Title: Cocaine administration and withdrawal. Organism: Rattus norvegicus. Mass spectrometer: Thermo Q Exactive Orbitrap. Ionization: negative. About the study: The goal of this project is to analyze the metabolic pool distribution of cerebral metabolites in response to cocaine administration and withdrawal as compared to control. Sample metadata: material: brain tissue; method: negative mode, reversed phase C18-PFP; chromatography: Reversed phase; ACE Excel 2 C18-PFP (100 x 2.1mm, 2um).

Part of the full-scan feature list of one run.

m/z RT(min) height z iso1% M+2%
868.2 6.08 1.2e4 - - -
936.3 6.08 1.0e4 - - -
951.6 6.08 1.0e4 - - -
570.2 6.08 1.0e4 - - -
906.5 6.08 1.0e4 - - -
444.3 6.08 8.0e3 - - -
431.3 6.08 7.7e3 - - -
806.5 6.08 7.7e3 - - -
722.2 6.08 7.3e3 - - -
433.6 6.08 7.0e3 - - -
854.0 6.08 6.9e3 - - -
250.3 6.08 6.7e3 - - -
228.4 6.08 6.6e3 - - -
201.1 6.08 6.0e3 - - -
697.7 6.08 5.8e3 - - -
635.1 6.09 4.0e4 - - -
527.3 6.09 3.8e4 1 43 -
402.3 6.09 3.5e4 - - -
887.9 6.09 2.2e4 - - -
298.4 6.09 2.0e4 - - -
436.0 6.09 1.9e4 - - -
838.2 6.09 1.7e4 - - -
953.7 6.09 1.4e4 - - -
765.6 6.09 1.3e4 - - -
673.7 6.09 1.3e4 - - -
744.6 6.09 1.2e4 1 57 -
199.1 6.09 1.2e4 - - -
972.4 6.09 1.2e4 - - -
786.8 6.09 1.1e4 1 64 -
578.7 6.09 1.0e4 - - -
754.4 6.09 9.8e3 - - -
880.5 6.09 9.6e3 - - -
700.7 6.09 9.4e3 - - -
618.3 6.09 6.3e3 - - -
520.6 6.09 6.3e3 - - -
487.3 6.09 5.5e3 - - -
155.0 6.09 5.4e3 - - -
760.6 6.10 3.6e4 - - -
305.3 6.10 3.2e4 - - -
849.5 6.10 2.2e4 - - -
898.1 6.10 2.1e4 - - -
284.4 6.10 1.8e4 - - -
964.1 6.10 1.7e4 - - -
959.8 6.10 1.5e4 - - -
847.2 6.10 1.3e4 - - -
883.7 6.10 1.3e4 - - -
919.4 6.10 1.2e4 - - -
700.5 6.10 1.1e4 - - -
781.3 6.10 9.9e3 - - -
816.9 6.10 9.1e3 - - -
793.6 6.10 8.4e3 - - -
667.9 6.10 8.3e3 - - -
381.3 6.10 8.0e3 - - -
623.1 6.10 7.6e3 - - -
909.1 6.10 7.3e3 - - -
950.5 6.10 6.9e3 - - -
780.0 6.10 6.2e3 - - -
109.0 6.10 5.6e3 - - -
692.9 6.10 5.6e3 - - -
890.2 6.11 4.5e4 - - -
384.9 6.11 2.2e4 - - -
340.8 6.11 2.2e4 - - -
533.5 6.11 2.2e4 1 38 -
930.2 6.11 1.8e4 - - -
941.4 6.11 1.4e4 - - -
85.0 6.11 1.2e4 - - -
797.0 6.11 1.2e4 - - -
725.7 6.11 1.1e4 - - -
745.9 6.11 9.8e3 - - -
857.6 6.11 9.4e3 - - -
741.8 6.11 8.8e3 - - -
816.3 6.11 8.1e3 - - -
680.4 6.11 7.9e3 - - -
181.0 6.11 7.5e3 - - -
976.1 6.11 7.4e3 - - -
663.7 6.11 6.3e3 - - -
900.4 6.11 1.5e4 - - -
882.6 6.11 1.1e4 - - -
970.2 6.11 1.0e4 - - -
353.3 6.11 1.0e4 - - -
957.4 6.11 9.9e3 - - -
907.5 6.11 9.6e3 - - -
684.0 6.11 8.9e3 - - -
824.1 6.11 7.5e3 - - -
529.4 6.11 6.5e3 - - -
657.6 6.12 2.5e4 - - -
685.9 6.12 2.3e4 - - -
885.5 6.12 2.0e4 1 59 -
712.5 6.12 1.8e4 - - -
938.7 6.12 1.7e4 - - -
968.1 6.12 1.5e4 - - -
653.4 6.12 1.5e4 - - -
954.3 6.12 1.4e4 - - -
966.9 6.12 1.0e4 - - -
710.7 6.12 9.5e3 - - -
460.5 6.12 8.8e3 - - -
755.8 6.12 7.1e3 - - -
986.1 6.12 6.8e3 - - -
723.9 6.12 6.2e3 - - -
377.0 6.12 6.0e3 - - -
